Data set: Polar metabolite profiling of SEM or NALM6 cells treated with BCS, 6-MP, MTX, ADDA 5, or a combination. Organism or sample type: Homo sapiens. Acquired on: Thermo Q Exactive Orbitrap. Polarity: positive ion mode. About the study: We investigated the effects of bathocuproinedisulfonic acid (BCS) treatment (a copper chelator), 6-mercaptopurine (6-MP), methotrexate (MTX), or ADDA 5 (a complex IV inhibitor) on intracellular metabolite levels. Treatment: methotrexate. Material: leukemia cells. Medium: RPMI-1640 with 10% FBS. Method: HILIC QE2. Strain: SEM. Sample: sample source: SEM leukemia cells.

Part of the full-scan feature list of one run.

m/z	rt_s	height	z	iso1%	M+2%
109.076	444	3.7e5	-	-	-
84.056	444	3.3e5	-	-	-
96.056	444	3.0e5	-	-	-
98.075	444	2.2e5	-	-	-
98.068	444	1.8e5	-	-	-
175.072	446	1.5e6	-	-	-
246.069	446	1.5e6	-	-	-
293.098	446	1.3e6	-	-	-
382.134	446	1.3e6	-	-	-
220.082	446	1.2e6	-	-	-
249.108	446	1.0e6	-	-	-
246.061	446	9.6e5	-	-	-
122.096	446	9.5e5	-	-	-
228.062	446	9.3e5	-	-	-
384.153	446	7.8e5	-	-	-
290.087	446	7.2e5	-	-	-
145.099	446	7.1e5	-	-	-
116.066	446	6.6e5	-	-	-
230.066	446	6.1e5	-	-	-
395.129	446	6.1e5	-	-	-
279.058	446	5.7e5	-	-	-
226.180	446	5.5e5	-	-	-
113.035	446	5.5e5	-	-	-
291.082	446	5.5e5	-	-	-
185.056	446	5.2e5	-	-	-
379.107	446	4.5e5	-	-	-
124.100	446	4.4e5	-	-	-
403.098	446	4.2e5	-	-	-
233.085	446	4.1e5	-	-	-
161.092	446	4.0e5	-	-	-
316.066	446	3.8e5	-	-	-
193.061	446	3.5e5	-	-	-
147.077	446	1.8e5	-	-	-
154.061	446	1.7e5	-	-	-
262.111	446	1.6e5	-	-	-
172.072	446	1.6e5	-	-	-
301.066	446	1.6e5	-	-	-
306.264	446	1.5e5	-	-	-
73.076	447	1.6e6	-	-	-
414.006	447	1.6e6	-	-	-
76.039	447	1.3e6	-	-	-
113.071	447	1.2e6	-	-	-
102.066	447	9.3e5	-	-	-
114.066	447	8.3e5	-	-	-
155.093	447	7.9e5	-	-	-
117.067	447	7.7e5	-	-	-
154.098	447	7.2e5	-	-	-
116.081	447	7.0e5	-	-	-
156.077	447	6.5e5	-	-	-
95.060	447	5.9e5	-	-	-
169.108	447	4.9e5	-	-	-
131.082	447	4.8e5	-	-	-
181.108	447	4.5e5	-	-	-
170.093	447	4.5e5	-	-	-
89.071	447	4.4e5	-	-	-
168.113	447	4.2e5	-	-	-
129.066	447	4.1e5	-	-	-
142.061	447	3.6e5	-	-	-
141.077	447	3.6e5	-	-	-
100.051	447	3.5e5	-	-	-
144.113	447	3.4e5	-	-	-
193.109	447	3.0e5	-	-	-
114.103	447	2.9e5	-	-	-
445.978	447	2.9e5	-	-	-
117.102	447	2.8e5	-	-	-
101.107	447	2.7e5	-	-	-
171.088	447	2.4e5	-	-	-
175.098	447	2.2e5	-	-	-
164.093	447	1.8e5	-	-	-
185.103	447	1.7e5	-	-	-
130.061	447	1.6e5	-	-	-
113.107	447	1.5e5	-	-	-
182.104	447	1.5e5	-	-	-
107.060	450	2.6e5	-	-	-
125.093	450	1.8e5	-	-	-
124.095	450	1.5e5	-	-	-
124.078	450	1.5e5	-	-	-
119.049	453	3.8e5	-	-	-
72.068	456	3.7e5	-	-	-
124.093	456	3.6e5	-	-	-
137.082	458	1.0e6	-	-	-
188.101	458	9.2e5	-	-	-
256.111	458	2.7e5	-	-	-
176.093	458	1.7e5	-	-	-
144.096	458	1.5e5	-	-	-
139.074	459	8.5e5	-	-	-
98.048	459	4.0e5	-	-	-
444.149	459	2.9e5	-	-	-
165.055	461	1.5e6	-	-	-
123.079	461	1.2e6	-	-	-
123.044	461	9.3e5	-	-	-
257.090	461	8.7e5	-	-	-
156.074	461	6.8e5	-	-	-
454.177	461	6.8e5	1	38	-
344.108	461	5.9e5	-	-	-
148.087	461	4.1e5	-	-	-
147.044	461	3.4e5	-	-	-
118.065	461	2.3e5	-	-	-
113.035	461	1.6e5	-	-	-
184.108	462	1.7e6	-	-	-
